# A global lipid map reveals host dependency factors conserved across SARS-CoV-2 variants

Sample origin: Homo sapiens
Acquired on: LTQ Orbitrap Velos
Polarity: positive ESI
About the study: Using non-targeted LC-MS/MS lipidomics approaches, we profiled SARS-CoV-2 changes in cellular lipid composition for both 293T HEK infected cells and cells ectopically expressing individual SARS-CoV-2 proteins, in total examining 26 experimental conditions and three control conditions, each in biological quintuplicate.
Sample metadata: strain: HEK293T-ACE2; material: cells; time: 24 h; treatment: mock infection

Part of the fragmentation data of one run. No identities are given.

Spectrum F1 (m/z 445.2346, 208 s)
109.0903=16, 164.1062=13, 180.2019=10, 181.2323=20, 183.0641=11,
195.2012=19, 197.2004=13, 202.0212=11, 251.0915=12, 255.1230=14,
295.3380=100, 296.3013=27, 311.3443=15, 313.2790=11, 321.2247=20,
333.1107=12, 357.0348=19, 368.7676=22, 371.3255=14, 379.1960=10,
381.4442=14, 384.3135=46, 385.2608=14, 386.2002=17, 387.3399=15,
400.1093=11, 409.3205=15, 427.2820=78

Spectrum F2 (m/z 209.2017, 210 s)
208.1360=1, 208.1706=27, 208.2070=32, 209.0809=1, 209.1141=1,
209.1312=1, 209.1539=1, 209.1768=6, 209.2017=100

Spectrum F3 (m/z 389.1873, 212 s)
97.0218=4, 105.0200=100, 106.0385=59, 107.0536=15, 109.0025=2,
119.0288=6, 120.0107=4, 126.9431=12, 127.9713=7, 128.9966=3,
137.0556=2, 145.0687=2, 234.0656=3, 235.1706=4, 245.0616=2,
246.2289=2, 247.1697=3, 263.0822=4, 264.0576=8, 265.0673=12,
266.1519=3, 267.1105=8, 281.1106=5, 282.1213=17, 283.0651=24,
328.2755=5, 329.2051=2, 371.2368=11

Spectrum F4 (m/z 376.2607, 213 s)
119.1365=6, 125.0747=3, 156.1845=9, 157.1212=3, 191.0892=3,
209.1060=12, 220.2025=3, 246.2477=3, 248.1299=3, 270.2997=6,
275.2346=3, 292.3062=6, 293.1538=100, 297.1460=6, 298.7974=4,
302.2687=56, 313.1205=5, 314.3486=4, 315.3179=14, 316.2435=5,
318.2117=3, 330.3079=3, 331.2476=4, 332.2805=5, 341.0563=3,
344.3608=5, 358.1871=78, 359.1985=5

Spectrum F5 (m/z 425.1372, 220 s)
99.0644=16, 123.1647=11, 155.0018=13, 185.0438=21, 215.0031=12,
244.9696=21, 251.1955=12, 263.0666=40, 279.1183=12, 289.1409=39,
293.2873=11, 305.1018=25, 307.1857=11, 309.2580=9, 319.2681=10,
320.3466=8, 337.2082=17, 351.3622=12, 364.3123=9, 365.3085=26,
367.1695=11, 375.1009=10, 379.2593=13, 389.3229=21, 390.2500=9,
406.4731=53, 407.2556=100, 408.3082=23

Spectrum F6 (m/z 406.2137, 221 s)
125.1254=6, 167.0455=6, 169.1420=6, 177.1728=7, 202.1849=5,
231.0683=8, 235.1855=4, 289.2504=9, 307.3356=5, 313.8108=6,
334.4058=6, 343.3082=29, 345.0955=14, 346.2890=17, 347.3636=6,
348.2638=11, 360.3708=6, 361.2028=7, 362.2271=7, 363.2890=5,
365.2313=6, 369.1804=6, 370.3807=24, 372.4314=6, 374.1501=6,
387.4149=9, 388.2845=100, 389.2437=66

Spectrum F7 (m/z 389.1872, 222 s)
97.1252=3, 98.1236=2, 98.9896=2, 105.0673=100, 106.0459=55,
107.0733=14, 119.0048=6, 119.9776=4, 126.9612=10, 128.0077=6,
129.0405=5, 145.0478=4, 147.0625=2, 234.1424=4, 235.1565=2,
246.0972=2, 247.0549=2, 263.0886=4, 264.0446=5, 265.1024=11,
266.0715=3, 267.0744=5, 271.2325=3, 281.1595=4, 282.0805=17,
283.0760=26, 328.2566=2, 371.2241=8

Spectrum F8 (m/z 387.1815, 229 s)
81.0585=1, 97.0529=3, 103.0809=2, 105.0738=100, 109.0592=2,
119.0849=6, 127.0083=13, 137.0247=3, 145.0171=3, 203.1418=2,
215.2053=1, 233.1140=5, 245.0444=3, 255.1335=1, 263.0616=15,
265.1078=9, 281.0633=26, 313.1471=1, 326.2992=2, 369.2632=3

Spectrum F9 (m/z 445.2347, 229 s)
123.1656=18, 137.0106=11, 181.1517=14, 237.1359=25, 253.1833=23,
255.0620=12, 284.3054=11, 313.2880=13, 321.2154=12, 333.0351=11,
347.0942=14, 357.0548=15, 369.1810=15, 377.3195=77, 379.6804=19,
382.2536=28, 383.3510=24, 384.3698=22, 385.1927=38, 387.1802=24,
389.1654=16, 399.3819=15, 400.2517=13, 401.3159=11, 403.2462=18,
427.3206=100, 428.3132=28, 429.1935=30

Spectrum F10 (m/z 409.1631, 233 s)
123.1314=7, 137.0944=6, 151.1129=5, 171.1802=8, 193.1506=7,
195.0214=7, 206.9804=6, 209.1541=8, 231.2259=5, 277.0582=6,
279.1290=8, 289.2558=11, 295.2125=9, 306.2688=6, 307.2665=4,
309.1761=5, 320.8918=6, 335.2914=4, 349.2258=43, 350.3375=4,
351.2482=13, 363.2454=13, 365.1312=8, 373.3176=24, 377.2773=9,
378.3697=5, 391.3134=100, 392.3348=8

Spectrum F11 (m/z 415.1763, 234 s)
103.0961=2, 105.0615=100, 119.0154=6, 127.0569=1, 155.0332=2,
185.1758=2, 209.1047=2, 215.1124=2, 223.0128=4, 229.1153=8,
245.0959=3, 255.1757=3, 283.1912=1, 285.1587=3, 286.1960=3,
291.1073=2, 293.0593=28, 309.2281=6, 341.1578=2, 352.2868=1,
354.3420=3, 355.2346=3, 369.3981=2, 370.3102=3, 371.2366=1,
396.3801=2, 397.1963=21, 398.3055=3

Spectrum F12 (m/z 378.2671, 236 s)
192.2087=4, 209.2126=7, 210.1884=6, 211.0988=4, 250.1803=8,
276.1161=6, 279.3336=4, 290.2660=5, 292.2519=5, 293.2153=25,
294.1670=100, 295.1445=40, 302.2827=15, 303.1647=53, 304.1485=15,
315.2773=4, 317.2340=9, 318.2413=8, 319.1389=12, 332.1556=4,
333.1990=5, 337.2070=4, 342.2745=6, 358.1303=8, 359.2494=60,
360.3308=79, 361.2499=4, 378.2636=39

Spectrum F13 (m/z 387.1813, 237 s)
97.0752=3, 103.1113=2, 105.0436=100, 109.1107=3, 119.0900=7,
126.9754=14, 137.0639=3, 145.0330=3, 203.0668=2, 218.9468=1,
233.0516=6, 245.1511=4, 255.1061=3, 263.0477=9, 265.0726=7,
281.0492=26, 282.9818=1, 326.2294=16, 327.3165=1, 342.4063=2,
369.2517=5, 370.2703=1

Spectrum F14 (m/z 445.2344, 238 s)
181.1284=10, 193.0290=9, 195.1666=10, 209.0428=10, 237.1532=8,
241.1013=10, 251.9827=12, 253.2034=12, 255.1665=14, 313.1795=15,
314.1242=8, 324.9084=10, 333.2020=10, 357.1873=16, 377.3212=33,
382.9349=9, 384.2974=22, 385.2743=39, 386.3067=12, 389.2357=22,
399.3418=13, 401.1551=15, 409.4866=12, 413.2034=15, 417.3075=11,
427.4395=100, 428.2424=23, 429.0919=58

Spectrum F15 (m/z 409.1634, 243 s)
123.1064=4, 136.8691=4, 171.0880=49, 251.2727=5, 277.2464=5,
279.1784=4, 283.1401=4, 291.1642=4, 295.1534=4, 319.2866=4,
321.2352=4, 333.1711=4, 334.3980=4, 335.1290=6, 346.1935=5,
347.2798=9, 348.2920=8, 349.1693=25, 350.2425=4, 351.3121=14,
363.3026=9, 364.2100=4, 365.2201=4, 373.2643=10, 377.4543=5,
390.2740=23, 391.2639=100, 392.3436=10

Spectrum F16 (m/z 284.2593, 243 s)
266.2488=22, 284.2595=100

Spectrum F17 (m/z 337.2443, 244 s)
238.2174=75, 239.2209=2, 240.2238=4, 275.1976=4, 276.1911=100,
299.2703=4, 337.2445=29

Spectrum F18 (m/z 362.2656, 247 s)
102.0710=1, 119.1488=1, 160.1361=2, 170.1031=3, 173.1108=18,
202.1057=51, 231.1271=100, 238.2362=1, 245.2160=2, 299.2652=35,
300.2528=9, 301.2137=28, 312.7478=1, 343.2838=3, 344.2750=5,
345.2081=2

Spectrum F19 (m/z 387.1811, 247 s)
105.0702=100, 119.0497=2, 181.0845=2, 183.0638=2, 195.0999=1,
255.1205=3, 266.2480=1, 284.2582=1, 326.2701=14, 331.1302=1

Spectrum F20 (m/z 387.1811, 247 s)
97.0580=3, 103.1084=2, 105.0321=100, 109.1000=2, 118.9883=7,
127.0447=13, 145.1109=4, 181.1119=3, 183.1411=3, 197.0914=3,
219.0018=2, 233.1530=4, 245.0818=4, 255.0704=9, 262.9862=13,
265.0442=8, 281.0880=27, 284.2563=8, 313.2157=3, 326.2770=47,
327.2082=4, 329.2982=3, 331.1131=4, 341.3392=3, 342.2270=3,
351.2169=3, 369.2140=15, 370.1043=3

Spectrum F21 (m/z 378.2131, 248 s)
97.1341=10, 99.1339=8, 113.0747=7, 121.1465=6, 123.0251=19,
137.1567=8, 138.9808=8, 157.1446=7, 183.2023=8, 195.0304=6,
196.0009=9, 196.9472=7, 233.1512=11, 290.2666=6, 298.3145=7,
315.2180=17, 316.3865=7, 317.2242=15, 318.1713=24, 319.1513=34,
320.2981=11, 333.3654=24, 337.1450=15, 342.2583=19, 343.2998=9,
359.6566=17, 360.2875=100, 361.3142=24

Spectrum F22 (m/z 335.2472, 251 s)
238.2176=100, 274.1944=87, 299.2707=9, 335.2476=28

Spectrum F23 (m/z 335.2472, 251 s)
238.1876=14, 274.1566=100, 299.2496=24

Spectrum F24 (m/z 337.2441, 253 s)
238.1821=1, 238.2176=100, 239.2210=2, 240.2240=5, 275.1977=2,
276.1914=85, 299.2706=10, 337.2447=27

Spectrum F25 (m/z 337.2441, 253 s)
238.2154=12, 276.1344=100, 277.0492=1, 299.2119=27, 301.2569=2,
319.2048=4

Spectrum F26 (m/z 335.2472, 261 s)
238.2177=89, 274.1945=100, 299.2706=11, 335.2478=26

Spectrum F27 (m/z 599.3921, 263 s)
159.0076=7, 166.1198=4, 184.1029=7, 202.1281=2, 216.0672=90,
242.0896=4, 284.2169=1, 296.7596=1, 298.1476=60, 302.1529=43,
345.1822=2, 385.2263=52, 406.3231=2, 411.3700=1, 416.1763=48,
424.3516=6, 467.3397=100, 469.3177=1, 499.3867=2, 538.3771=9,
539.4228=2, 581.3428=6, 582.3533=1, 599.4000=1

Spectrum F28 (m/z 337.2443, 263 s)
238.2175=76, 239.2213=2, 240.2241=4, 275.1982=2, 276.1913=100,
299.2706=10, 337.2445=25

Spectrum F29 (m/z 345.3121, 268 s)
102.1289=3, 119.0802=13, 266.2409=1, 284.2537=100, 327.2616=41

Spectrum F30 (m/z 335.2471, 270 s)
238.2176=45, 274.1407=1, 274.1944=100, 299.2706=8, 335.2477=22

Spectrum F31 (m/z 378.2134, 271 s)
97.0648=33, 99.0435=29, 113.0592=18, 123.1175=19, 195.9590=46,
204.1406=15, 213.9700=42, 266.2062=18, 291.9547=16, 305.1769=16,
314.0984=19, 317.2058=20, 337.1416=67, 355.1242=64, 360.2551=20,
360.2945=64, 368.9208=16, 373.1380=100

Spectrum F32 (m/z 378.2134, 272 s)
115.1479=6, 123.0409=11, 124.1332=4, 139.1200=9, 191.2309=5,
193.1940=4, 195.0721=4, 196.0255=7, 210.1963=4, 260.0506=4,
289.2367=8, 290.1648=11, 298.2860=5, 315.3061=7, 317.3538=4,
318.2834=21, 319.1242=36, 320.3560=5, 321.2220=5, 332.4056=9,
333.3226=10, 334.3770=4, 337.1313=61, 343.1971=6, 346.4023=4,
355.2489=6, 360.2628=100, 361.2617=19

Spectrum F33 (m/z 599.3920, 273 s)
159.0587=6, 166.1930=5, 184.1588=57, 202.1605=5, 216.1040=86,
241.2319=1, 242.1343=3, 298.1990=100, 302.1768=36, 311.2372=1,
327.2723=2, 367.2778=2, 385.2442=55, 411.3955=2, 416.2471=16,
424.3871=3, 459.2774=11, 466.3248=1, 467.3680=42, 469.3773=1,
499.3111=74, 525.3096=1, 538.4138=1, 539.2476=1, 543.3785=3,
546.7558=1, 581.4294=6

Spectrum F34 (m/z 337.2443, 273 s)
238.2176=40, 240.2245=2, 275.1987=2, 276.1914=100, 299.2706=7,
337.2449=22

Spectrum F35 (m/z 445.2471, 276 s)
123.1207=17, 181.0329=8, 183.0887=7, 220.9206=8, 237.1067=11,
253.2524=10, 255.1409=13, 261.2103=7, 271.2178=8, 313.1875=19,
333.0914=27, 341.0503=11, 357.2273=10, 363.1619=14, 373.1122=8,
382.4716=11, 385.0574=34, 387.3293=15, 389.2698=13, 400.2673=16,
401.3777=12, 409.2789=17, 414.8354=7, 417.3291=7, 426.4729=22,
427.3074=100, 428.2894=35, 429.0468=30

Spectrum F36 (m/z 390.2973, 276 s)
144.0786=8, 157.0809=7, 160.0811=23, 173.0888=3, 226.1992=2,
229.1909=2, 239.2230=2, 240.2133=9, 243.1746=2, 256.2609=1,
257.2574=2, 266.2005=11, 269.2624=3, 271.2580=3, 272.1952=2,
283.2529=5, 285.2990=4, 286.2133=19, 299.0593=2, 300.2065=40,
301.2116=4, 315.2419=46, 327.2534=58, 329.1877=100, 333.2596=2,
334.2354=3, 372.3174=5, 373.2726=2

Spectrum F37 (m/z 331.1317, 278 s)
83.0685=11, 101.0709=7, 137.1459=2, 174.9832=83, 181.0234=8,
183.0480=2, 191.1368=2, 203.2205=2, 227.0024=13, 231.0402=56,
243.2445=3, 245.1420=2, 252.9896=3, 268.2456=3, 269.2771=2,
270.2791=8, 271.1553=6, 273.2372=3, 275.0226=100, 283.2473=3,
284.9870=4, 295.1684=4, 299.7126=1, 301.2144=3, 303.2398=2,
312.2325=2, 313.2046=19, 314.2343=3

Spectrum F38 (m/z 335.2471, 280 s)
238.2178=21, 274.1738=2, 274.1946=100, 299.2708=6, 335.2483=17

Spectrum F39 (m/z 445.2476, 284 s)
137.1263=12, 181.0518=15, 203.0484=8, 239.2119=8, 261.2589=9,
277.2609=7, 289.2195=7, 307.2257=15, 313.1684=17, 315.0408=10,
325.3082=7, 333.2003=23, 371.2428=7, 381.3410=9, 382.3525=11,
384.2824=7, 385.2675=32, 387.1760=23, 389.1427=8, 399.3656=21,
400.3338=21, 401.3463=8, 403.3917=10, 409.4759=20, 413.2892=8,
427.3339=100, 428.4301=30, 429.1071=24

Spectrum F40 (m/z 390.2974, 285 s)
144.0228=3, 160.0482=13, 173.1034=2, 187.1787=1, 212.2306=1,
243.2574=1, 255.2059=1, 258.2120=12, 266.2138=14, 272.2445=22,
286.3042=4, 287.2223=28, 301.2566=57, 315.2682=8, 327.2724=100,
329.1917=53, 333.1559=3, 334.1248=6, 343.3679=1, 372.2421=5

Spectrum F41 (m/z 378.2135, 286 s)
97.1307=7, 98.9269=13, 115.1019=7, 122.9709=16, 141.0077=10,
157.1037=6, 176.1263=6, 183.0616=12, 196.1314=12, 221.1247=7,
222.1873=7, 248.1495=6, 275.1939=7, 290.1142=7, 314.8561=12,
316.3761=9, 317.2741=10, 318.1769=16, 319.1540=54, 320.2643=11,
332.3279=8, 333.1809=11, 334.2887=7, 336.1704=9, 337.1924=6,
342.1254=14, 360.2048=100, 361.1500=16

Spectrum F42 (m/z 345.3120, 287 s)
102.0927=12, 119.0726=55, 240.2379=3, 241.2373=5, 242.2509=7,
266.1681=1, 284.2496=37, 327.3125=100

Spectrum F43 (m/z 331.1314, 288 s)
137.0405=5, 143.0778=4, 163.1436=7, 172.1704=10, 174.9998=96,
181.0719=7, 189.1662=4, 193.1150=5, 201.1986=19, 203.2414=6,
227.1516=15, 231.0398=51, 247.2588=6, 255.2713=6, 268.2004=8,
269.2177=11, 270.2624=18, 271.1308=18, 273.2967=5, 275.0239=100,
285.3037=19, 286.2628=5, 289.1164=5, 295.2579=7, 299.2383=4,
303.3004=5, 313.1565=76, 314.2203=18

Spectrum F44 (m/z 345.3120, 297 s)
102.0786=10, 119.0717=47, 215.2535=1, 233.1316=1, 263.0633=2,
266.1530=1, 271.2567=2, 284.2466=35, 285.1834=1, 309.1974=1,
327.2489=100, 328.1993=2

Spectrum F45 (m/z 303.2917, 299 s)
240.2331=16, 241.2364=30, 242.2394=100, 303.2922=23

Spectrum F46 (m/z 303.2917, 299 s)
240.2607=25, 241.2527=85, 242.2230=100

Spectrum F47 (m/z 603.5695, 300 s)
132.9713=5, 220.8993=3, 227.1417=5, 244.9848=6, 273.0070=4,
277.7034=4, 295.8109=6, 299.9472=9, 316.7592=5, 321.7424=7,
339.8161=12, 343.9254=7, 361.8195=6, 397.4242=3, 421.2197=4,
476.4711=4, 503.2356=11, 516.0308=18, 524.7340=100, 525.4747=38,
529.0424=3, 546.4447=3, 561.6749=3, 585.3766=8, 586.4247=9,
592.1505=22, 595.3810=6, 603.5737=4

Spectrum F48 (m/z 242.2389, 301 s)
124.1014=5, 157.1729=2, 166.1993=3, 181.0858=2, 183.0165=41,
184.2313=100, 209.1722=2

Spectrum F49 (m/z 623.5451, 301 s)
138.1778=2, 148.8923=2, 168.9629=2, 186.0798=2, 227.2005=3,
241.2425=2, 262.1891=2, 262.2148=68, 265.8663=2, 315.3841=2,
323.2679=100, 341.2663=3, 533.9440=2, 562.4789=13, 581.0941=2,
623.5361=11

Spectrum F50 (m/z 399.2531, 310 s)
199.0737=1, 326.2008=2, 338.2020=77, 338.3026=2, 339.2334=37,
340.2170=7, 356.2122=2, 357.2442=3, 369.2451=2, 384.2291=2,
399.2518=100

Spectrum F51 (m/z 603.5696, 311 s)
133.0545=5, 215.2102=10, 223.0981=12, 265.2694=22, 301.0657=15,
303.2145=6, 309.2419=19, 326.9506=20, 357.1377=18, 361.3560=10,
375.6785=9, 403.1155=8, 407.1116=14, 421.2211=27, 445.9702=13,
455.4801=8, 472.5320=11, 487.3845=7, 498.3716=8, 502.4691=11,
507.2367=7, 541.4498=7, 543.3930=17, 559.5247=41, 561.4300=11,
584.9085=21, 585.5751=50, 586.4818=100
